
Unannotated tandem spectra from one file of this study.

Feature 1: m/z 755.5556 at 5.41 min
	570.5493|1000
	709.5516|37
	753.0556|38

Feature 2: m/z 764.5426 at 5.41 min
	195.0029|1000
	762.0048|533
	762.0294|716

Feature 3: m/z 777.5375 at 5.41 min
	690.5126|6
	777.5285|1000

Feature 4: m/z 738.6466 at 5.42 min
	184.0762|1000
	225.1013|186
	736.2001|127
	736.2242|175
	736.2548|101

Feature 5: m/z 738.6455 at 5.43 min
	736.2147|5
	736.2424|5
	738.6562|1000

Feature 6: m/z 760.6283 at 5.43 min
	760.6340|1000

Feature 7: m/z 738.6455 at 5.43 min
	738.6520|1000

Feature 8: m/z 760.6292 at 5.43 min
	247.0841|14
	701.5623|7
	760.6286|1000

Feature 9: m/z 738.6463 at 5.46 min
	738.6517|1000

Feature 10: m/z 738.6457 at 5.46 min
	736.2033|6
	736.2255|6
	738.6496|1000

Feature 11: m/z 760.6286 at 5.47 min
	206.0552|343
	247.0852|1000
	577.5608|168
	701.5643|292
	758.1530|128

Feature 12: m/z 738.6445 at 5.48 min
	736.2209|6
	736.2444|6
	738.6516|1000

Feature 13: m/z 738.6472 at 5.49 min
	736.2214|7
	736.2442|5
	738.6552|1000

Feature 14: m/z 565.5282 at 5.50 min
	565.5391|1000

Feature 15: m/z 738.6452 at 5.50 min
	736.2196|957
	736.2416|1000

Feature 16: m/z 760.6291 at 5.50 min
	206.0557|6
	247.0830|19
	571.5515|6
	577.5636|5
	701.5622|11
	743.5698|5
	758.1026|5
	758.1454|6
	760.6199|1000

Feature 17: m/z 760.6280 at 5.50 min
	760.6337|1000

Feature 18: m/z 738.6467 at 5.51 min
	738.6534|1000

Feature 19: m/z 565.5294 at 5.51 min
	565.5345|1000

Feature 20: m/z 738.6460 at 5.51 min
	193.1338|1000
	736.2028|129
	736.2374|128

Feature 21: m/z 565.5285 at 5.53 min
	563.6635|7
	563.6833|6
	565.5354|1000

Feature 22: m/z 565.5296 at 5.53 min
	563.6587|5
	563.6767|5
	565.5355|1000

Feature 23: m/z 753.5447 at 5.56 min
	568.5356|110
	707.5342|6
	753.5408|1000

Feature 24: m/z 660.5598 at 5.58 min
	332.3230|6
	510.4209|22
	522.4235|7
	524.4384|8
	549.4438|13
	550.4484|6
	562.4509|7
	637.5676|5
	660.5526|1000

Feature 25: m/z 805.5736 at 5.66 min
	620.5681|55
	805.5791|1000

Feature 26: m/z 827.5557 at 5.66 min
	827.5616|1000

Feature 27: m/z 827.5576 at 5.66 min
	208.0011|74
	620.5688|7
	642.5533|8
	677.4216|7
	690.4278|5
	740.5353|10
	827.5581|1000

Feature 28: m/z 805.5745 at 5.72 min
	620.5637|1000
	667.4366|52
	707.4727|44

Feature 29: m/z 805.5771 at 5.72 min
	289.2545|34
	332.3217|38
	376.2872|36
	620.5694|1000
	667.4353|56
	695.4721|38
	707.4709|68

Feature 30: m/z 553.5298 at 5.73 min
	307.2502|14
	551.7075|7
	551.7214|9
	553.5262|1000
